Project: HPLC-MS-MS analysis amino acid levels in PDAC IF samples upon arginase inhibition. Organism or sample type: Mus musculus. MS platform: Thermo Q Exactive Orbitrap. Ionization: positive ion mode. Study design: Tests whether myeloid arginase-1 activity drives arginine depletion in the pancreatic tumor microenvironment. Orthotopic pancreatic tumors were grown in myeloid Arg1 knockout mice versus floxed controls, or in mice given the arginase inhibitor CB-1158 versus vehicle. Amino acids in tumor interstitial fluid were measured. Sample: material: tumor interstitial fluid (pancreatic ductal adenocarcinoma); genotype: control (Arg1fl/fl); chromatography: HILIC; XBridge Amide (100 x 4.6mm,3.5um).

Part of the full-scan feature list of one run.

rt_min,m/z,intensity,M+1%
3.75,401.159,1.6e5,-
3.75,229.194,1.5e5,-
3.75,457.326,1.4e5,-
3.75,365.184,1.1e5,-
3.75,200.996,9.6e4,-
3.75,485.856,9.6e4,-
3.75,334.259,8.6e4,-
3.75,429.190,8.1e4,-
3.75,382.258,6.7e4,-
3.75,131.081,6.5e4,-
3.78,211.169,6.3e5,14
3.78,469.161,6.0e5,26
3.78,418.185,4.5e5,-
3.78,112.896,3.8e5,-
3.78,229.180,3.0e5,-
3.78,344.261,2.8e5,-
3.78,403.175,2.4e5,-
3.78,197.153,2.3e5,-
3.78,441.329,2.1e5,53
3.78,422.301,1.7e5,-
3.78,489.258,1.6e5,-
3.78,370.277,1.4e5,-
3.78,381.158,1.3e5,-
3.78,439.114,1.2e5,-
3.78,179.143,1.2e5,-
3.78,269.128,1.1e5,-
3.78,357.159,1.1e5,-
3.78,240.196,1.0e5,-
3.78,447.200,9.3e4,-
3.78,449.326,8.6e4,-
3.78,319.226,8.4e4,-
3.78,451.300,8.3e4,-
3.78,114.893,8.2e4,-
3.78,341.185,8.0e4,-
3.78,109.101,6.7e4,-
3.80,252.136,6.5e5,12
3.80,236.162,5.9e5,15
3.80,420.201,5.8e5,23
3.80,272.233,4.3e5,-
3.80,316.211,3.3e5,-
3.80,232.190,1.7e5,-
3.80,441.130,1.5e5,-
3.80,283.117,1.3e5,-
3.80,190.126,1.0e5,-
3.80,215.164,9.5e4,-
3.80,369.274,9.2e4,-
3.80,269.175,6.1e4,-
3.80,151.087,6.0e4,-
3.82,134.060,6.3e5,10
3.82,200.164,2.6e5,-
3.82,166.086,2.5e5,-
3.82,254.248,2.2e5,-
3.82,233.078,1.1e5,-
3.82,149.060,1.1e5,-
3.82,427.327,1.0e5,-
3.82,211.096,8.9e4,-
3.82,161.132,8.6e4,-
3.82,456.316,8.5e4,-
3.82,407.230,7.1e4,-
3.82,449.308,7.1e4,-
3.82,493.352,6.9e4,-
3.82,303.232,6.7e4,-
3.82,454.279,6.2e4,-
3.82,396.288,6.1e4,-
3.82,368.264,5.7e4,-
3.82,471.339,5.0e4,-
3.82,477.245,4.7e4,-
3.82,244.227,4.6e4,-
3.82,324.238,4.2e4,-
3.85,172.133,3.2e5,-
3.85,485.356,2.8e5,31
3.85,390.071,1.7e5,-
3.85,115.075,7.9e4,-
3.85,412.290,6.4e4,-
3.85,493.335,5.3e4,-
3.85,255.159,4.2e4,-
3.85,471.321,3.8e4,-
3.85,371.046,3.7e4,-
3.87,240.232,1.8e5,20
3.87,442.300,8.0e4,-
3.87,243.183,8.0e4,34
3.87,398.274,5.4e4,-
3.87,238.120,4.8e4,-
3.87,136.021,3.5e4,-
3.87,420.789,3.0e4,-
3.90,464.314,4.8e4,-
3.90,450.314,4.3e4,-
3.90,310.222,3.5e4,-
3.92,83.057,5.1e4,-
3.92,472.329,5.0e4,-
3.92,198.128,5.0e4,-
3.92,100.039,4.5e4,-
3.92,86.024,3.2e4,-
3.95,216.196,2.1e5,13
3.95,184.073,1.5e5,-
3.95,486.327,6.1e4,-
3.95,186.149,5.9e4,-
3.95,494.342,4.8e4,62
3.95,288.149,4.0e4,-
3.95,354.248,3.9e4,-
